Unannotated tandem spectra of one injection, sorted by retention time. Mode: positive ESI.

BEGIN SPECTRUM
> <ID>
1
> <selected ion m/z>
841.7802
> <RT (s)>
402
Product m/z    I
184.073        122
185.078        36
186.076        25
651.536        22
654.552        36
655.565        47
656.570        440
836.611        1000
838.615        91
839.614        285
END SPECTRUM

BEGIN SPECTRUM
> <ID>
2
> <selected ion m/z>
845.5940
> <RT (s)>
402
Product m/z    I
184.073        254
185.075        28
655.570        53
656.567        614
673.515        46
704.564        32
786.598        68
787.603        1000
797.510        69
834.598        459
835.607        46
836.605        559
838.612        42
839.623        111
841.583        479
845.584        42
END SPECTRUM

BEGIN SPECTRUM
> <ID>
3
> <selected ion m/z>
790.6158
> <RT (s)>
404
Product m/z    I
184.073        208
185.077        77
186.077        59
605.551        300
649.520        144
788.611        607
790.611        1000
END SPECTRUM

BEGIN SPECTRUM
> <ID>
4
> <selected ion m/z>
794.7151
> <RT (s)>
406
Product m/z    I
341.306        31
342.309        25
651.536        517
652.540        425
653.542        1000
655.216        38
792.035        24
END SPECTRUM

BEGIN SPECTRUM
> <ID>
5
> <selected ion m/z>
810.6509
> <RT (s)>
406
Product m/z    I
86.097         37
125.000        81
184.073        1000
184.856        42
184.965        37
185.065        61
185.168        54
506.360        28
524.374        91
526.331        40
651.539        37
652.544        48
653.544        88
794.569        24
808.023        251
END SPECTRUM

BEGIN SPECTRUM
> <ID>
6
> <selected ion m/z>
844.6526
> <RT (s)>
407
Product m/z    I
170.057        29
184.074        373
651.538        585
703.564        52
762.587        33
786.604        747
810.604        1000
820.589        686
844.642        237
END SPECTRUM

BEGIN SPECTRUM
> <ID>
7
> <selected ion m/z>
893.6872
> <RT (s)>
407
Product m/z    I
184.073        261
651.533        511
703.569        104
786.604        1000
792.551        152
810.603        887
820.595        412
835.603        459
844.651        279
END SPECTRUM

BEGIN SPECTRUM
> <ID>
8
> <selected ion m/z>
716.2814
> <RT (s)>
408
Product m/z    I
252.266        82
264.270        712
282.281        74
285.245        140
385.279        44
490.511        26
502.498        83
520.514        1000
613.476        23
630.507        66
END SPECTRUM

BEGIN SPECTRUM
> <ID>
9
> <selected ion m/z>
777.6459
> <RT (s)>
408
Product m/z    I
184.073        380
264.267        61
361.272        19
362.279        17
387.290        24
388.295        28
390.284        14
391.282        14
520.511        155
611.543        537
636.547        43
719.582        75
752.562        670
777.649        1000
END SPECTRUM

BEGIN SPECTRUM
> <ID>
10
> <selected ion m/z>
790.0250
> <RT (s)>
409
Product m/z    I
184.074        364
185.077        21
361.275        26
387.293        30
388.293        30
520.512        62
611.541        278
636.548        52
719.582        100
752.556        437
777.560        149
777.649        1000
END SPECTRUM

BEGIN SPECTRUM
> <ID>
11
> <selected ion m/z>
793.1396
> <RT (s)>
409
Product m/z    I
341.306        44
342.309        24
354.281        28
385.276        25
650.465        29
651.536        1000
652.540        953
653.607        29
654.212        47
777.653        30
791.030        27
END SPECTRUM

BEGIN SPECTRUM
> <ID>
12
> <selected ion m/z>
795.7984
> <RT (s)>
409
Product m/z    I
651.539        145
652.542        655
653.545        201
654.546        1000
793.562        26
END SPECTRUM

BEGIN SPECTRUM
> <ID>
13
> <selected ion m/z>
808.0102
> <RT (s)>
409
Product m/z    I
652.540        233
653.546        179
654.549        1000
795.571        422
END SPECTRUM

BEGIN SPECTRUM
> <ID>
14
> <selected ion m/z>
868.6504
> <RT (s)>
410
Product m/z    I
184.074        333
185.076        39
727.569        35
810.606        1000
811.610        745
868.657        255
END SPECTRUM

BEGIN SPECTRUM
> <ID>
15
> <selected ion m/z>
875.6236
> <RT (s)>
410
Product m/z    I
184.073        74
225.101        20
651.539        918
727.571        35
774.542        125
810.607        1000
811.607        202
868.659        215
875.636        226
END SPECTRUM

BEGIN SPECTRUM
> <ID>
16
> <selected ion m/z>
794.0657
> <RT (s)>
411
Product m/z    I
184.073        28
651.537        129
652.539        1000
653.543        639
720.592        108
END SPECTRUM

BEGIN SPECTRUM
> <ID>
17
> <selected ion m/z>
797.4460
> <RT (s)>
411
Product m/z    I
607.571        25
608.570        276
628.541        74
651.537        131
652.540        1000
653.544        805
654.548        66
655.557        30
656.549        145
780.587        29
793.560        340
794.562        353
END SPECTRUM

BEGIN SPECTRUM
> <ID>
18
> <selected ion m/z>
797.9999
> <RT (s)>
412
Product m/z    I
184.072        59
341.303        31
342.310        20
607.566        85
608.564        1000
614.533        23
627.532        50
628.540        294
651.540        91
652.539        727
653.544        563
654.543        186
655.550        117
656.552        427
738.508        22
780.591        40
793.566        274
794.560        262
END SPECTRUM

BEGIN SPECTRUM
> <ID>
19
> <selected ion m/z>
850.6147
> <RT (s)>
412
Product m/z    I
59.062         7
184.072        100
185.076        20
186.079        10
341.302        7
607.567        15
608.570        146
627.542        14
628.535        50
651.535        269
652.538        110
653.543        88
654.550        38
655.538        10
655.562        8
656.557        76
665.551        9
738.510        7
790.514        7
792.552        256
793.562        53
794.559        51
797.578        319
798.554        15
798.598        11
850.619        1000
END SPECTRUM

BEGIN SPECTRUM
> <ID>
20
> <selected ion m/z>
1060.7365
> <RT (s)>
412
Product m/z    I
184.072        73
608.570        16
651.533        102
652.538        15
653.542        10
656.553        10
792.554        91
794.562        7
797.582        41
850.618        324
1057.347       7
1060.740       1000
END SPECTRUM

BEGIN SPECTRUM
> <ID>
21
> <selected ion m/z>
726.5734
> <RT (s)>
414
Product m/z    I
266.285        27
279.269        36
299.062        101
363.291        1000
364.263        448
415.039        23
429.374        103
486.299        72
503.109        38
519.141        29
536.166        134
585.526        305
708.535        35
END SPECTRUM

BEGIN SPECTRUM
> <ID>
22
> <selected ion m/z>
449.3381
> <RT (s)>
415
Product m/z    I
59.063         1000
END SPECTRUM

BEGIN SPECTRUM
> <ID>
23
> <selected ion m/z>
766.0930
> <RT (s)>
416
Product m/z    I
262.252        65
269.233        21
280.264        24
293.226        49
311.239        50
341.308        71
385.276        626
528.522        52
546.523        339
550.551        23
564.535        51
568.572        33
625.521        35
627.531        855
695.493        45
695.520        66
707.499        88
713.519        84
730.543        1000
END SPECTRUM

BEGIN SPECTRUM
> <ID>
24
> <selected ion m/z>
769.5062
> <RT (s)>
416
Product m/z    I
203.179        25
330.280        24
341.306        211
342.310        137
626.540        28
627.537        450
628.539        1000
630.181        28
767.109        27
END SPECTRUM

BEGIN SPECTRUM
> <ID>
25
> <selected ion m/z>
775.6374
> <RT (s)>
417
Product m/z    I
184.074        1000
185.076        92
628.538        170
773.127        24
END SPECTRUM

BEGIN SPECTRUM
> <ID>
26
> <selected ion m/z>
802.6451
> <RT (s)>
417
Product m/z    I
184.073        173
390.275        39
413.304        68
605.553        25
649.517        116
734.571        52
744.591        1000
747.500        58
775.609        49
776.595        75
790.540        448
790.632        68
END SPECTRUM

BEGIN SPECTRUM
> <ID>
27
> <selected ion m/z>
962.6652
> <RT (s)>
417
Product m/z    I
184.073        125
413.306        13
661.559        6
744.593        257
790.538        27
802.629        105
959.587        7
962.666        1000
END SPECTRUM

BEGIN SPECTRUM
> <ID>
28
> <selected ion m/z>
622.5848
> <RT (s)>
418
Product m/z    I
59.063         189
250.255        45
262.253        543
280.266        75
528.515        77
546.525        1000
622.590        566
END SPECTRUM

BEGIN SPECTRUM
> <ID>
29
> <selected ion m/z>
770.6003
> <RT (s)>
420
Product m/z    I
184.074        171
341.306        12
342.311        17
627.539        33
628.543        46
629.547        460
746.610        183
770.593        1000
END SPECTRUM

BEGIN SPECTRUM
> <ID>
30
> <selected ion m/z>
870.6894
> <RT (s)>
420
Product m/z    I
184.074        125
629.548        121
770.597        230
812.620        1000
END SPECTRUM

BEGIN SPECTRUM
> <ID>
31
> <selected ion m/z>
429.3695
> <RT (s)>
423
Product m/z    I
95.083         21
149.098        78
163.115        41
165.090        432
177.092        284
191.104        88
219.149        142
429.373        1000
END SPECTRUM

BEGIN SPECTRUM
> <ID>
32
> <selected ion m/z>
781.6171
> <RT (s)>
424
Product m/z    I
266.286        35
279.268        36
313.274        221
339.291        648
364.262        238
390.279        101
462.300        26
561.525        199
598.552        34
684.536        31
702.546        1000
722.550        51
781.609        342
END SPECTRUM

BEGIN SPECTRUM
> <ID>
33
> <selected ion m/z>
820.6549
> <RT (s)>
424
Product m/z    I
184.074        140
623.505        25
760.581        30
762.601        1000
816.648        49
820.646        341
END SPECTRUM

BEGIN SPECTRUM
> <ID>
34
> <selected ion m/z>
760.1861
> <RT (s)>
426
Product m/z    I
184.073        735
185.075        53
364.261        27
389.305        74
574.518        143
611.536        27
613.557        1000
635.544        43
752.559        369
754.578        945
END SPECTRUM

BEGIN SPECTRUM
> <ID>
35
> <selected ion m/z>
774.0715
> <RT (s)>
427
Product m/z    I
184.073        192
185.076        71
186.079        69
613.559        89
752.556        29
754.576        128
759.649        25
760.601        660
762.611        32
763.598        23
766.616        1000
END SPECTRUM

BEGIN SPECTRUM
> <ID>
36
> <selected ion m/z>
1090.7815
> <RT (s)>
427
Product m/z    I
184.073        61
385.275        77
392.296        27
579.536        41
601.519        93
635.536        20
725.508        165
776.563        28
784.586        1000
1090.783       857
END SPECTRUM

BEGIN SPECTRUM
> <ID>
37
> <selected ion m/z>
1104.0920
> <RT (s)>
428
Product m/z    I
184.073        24
264.270        72
516.518        44
534.527        779
552.537        453
601.523        22
725.513        39
784.587        330
1090.787       1000
END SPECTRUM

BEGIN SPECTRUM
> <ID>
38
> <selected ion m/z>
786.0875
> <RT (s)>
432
Product m/z    I
184.074        149
387.291        53
637.557        1000
778.577        414
END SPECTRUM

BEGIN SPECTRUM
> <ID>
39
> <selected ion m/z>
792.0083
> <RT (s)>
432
Product m/z    I
125.000        32
184.074        1000
185.077        364
186.078        224
651.530        128
END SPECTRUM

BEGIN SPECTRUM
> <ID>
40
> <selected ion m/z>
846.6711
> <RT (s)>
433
Product m/z    I
184.074        147
788.617        1000
838.635        142
846.672        229
END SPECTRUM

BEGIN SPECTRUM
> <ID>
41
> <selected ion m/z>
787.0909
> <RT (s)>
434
Product m/z    I
184.074        225
185.077        35
579.538        97
580.541        142
581.545        1000
722.564        456
762.603        20
784.587        21
END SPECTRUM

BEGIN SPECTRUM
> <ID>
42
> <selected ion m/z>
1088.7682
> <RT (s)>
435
Product m/z    I
184.074        143
814.636        384
1088.774       1000
END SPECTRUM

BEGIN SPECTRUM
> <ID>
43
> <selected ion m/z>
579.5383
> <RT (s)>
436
Product m/z    I
143.016        341
149.022        122
149.038        21
161.024        52
279.166        30
301.143        158
329.216        406
449.339        104
515.290        22
515.414        1000
532.440        215
561.549        33
579.536        947
END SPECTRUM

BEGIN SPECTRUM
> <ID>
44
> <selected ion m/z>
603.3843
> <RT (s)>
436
Product m/z    I
143.016        60
149.024        40
205.085        22
301.139        143
329.215        306
347.231        25
449.333        29
515.415        662
532.354        29
532.440        140
579.302        28
579.456        38
579.536        1000
END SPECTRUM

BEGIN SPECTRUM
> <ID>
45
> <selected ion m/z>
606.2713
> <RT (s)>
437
Product m/z    I
159.080        82
213.163        96
214.168        92
215.143        216
216.146        179
223.052        409
224.055        248
241.063        158
242.066        83
243.175        103
244.178        106
271.206        447
272.210        565
279.115        997
280.118        875
297.126        236
298.129        195
335.178        839
336.181        1000
343.086        178
344.090        151
361.098        105
362.099        99
418.164        83
438.132        105
494.194        298
550.257        498
604.393        145
END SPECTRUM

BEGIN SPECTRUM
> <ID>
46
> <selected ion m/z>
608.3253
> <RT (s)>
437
Product m/z    I
215.143        37
216.146        42
223.052        144
224.055        77
225.063        23
241.061        33
271.207        55
272.209        89
279.116        253
280.119        236
281.123        51
282.127        21
297.127        40
298.131        37
335.178        48
336.181        81
337.186        40
338.187        23
343.088        41
344.093        31
361.101        25
362.101        21
438.134        18
494.194        32
550.257        25
552.268        18
606.323        388
608.327        1000
END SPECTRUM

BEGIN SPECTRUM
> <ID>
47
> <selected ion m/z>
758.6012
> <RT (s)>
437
Product m/z    I
184.074        54
203.180        30
269.228        28
294.316        60
307.302        44
361.276        574
385.275        32
392.295        337
413.305        58
466.335        20
484.285        30
578.581        42
611.546        198
734.553        32
740.632        129
741.544        24
752.564        1000
END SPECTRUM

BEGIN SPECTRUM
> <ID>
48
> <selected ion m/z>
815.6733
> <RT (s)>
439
Product m/z    I
184.074        1000
185.077        124
674.584        31
805.686        629
813.036        59
END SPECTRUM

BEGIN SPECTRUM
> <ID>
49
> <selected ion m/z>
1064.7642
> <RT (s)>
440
Product m/z    I
184.073        134
815.637        100
818.567        122
890.666        1000
1064.769       847
END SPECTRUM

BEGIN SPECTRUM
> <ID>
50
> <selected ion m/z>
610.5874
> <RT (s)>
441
Product m/z    I
252.269        116
264.269        1000
282.279        150
518.531        24
530.532        75
548.542        404
566.558        31
610.594        30
END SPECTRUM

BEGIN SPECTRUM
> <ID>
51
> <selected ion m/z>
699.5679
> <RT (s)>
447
Product m/z    I
59.063         428
311.260        117
313.275        156
549.490        326
579.544        23
584.531        129
679.364        157
679.470        1000
679.638        38
699.570        879
END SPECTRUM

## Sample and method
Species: Mus musculus
Time: 1 year old
Genotype: Abca1/Abcg1 double knockout, rod specific
Material: retinal tissue
Title: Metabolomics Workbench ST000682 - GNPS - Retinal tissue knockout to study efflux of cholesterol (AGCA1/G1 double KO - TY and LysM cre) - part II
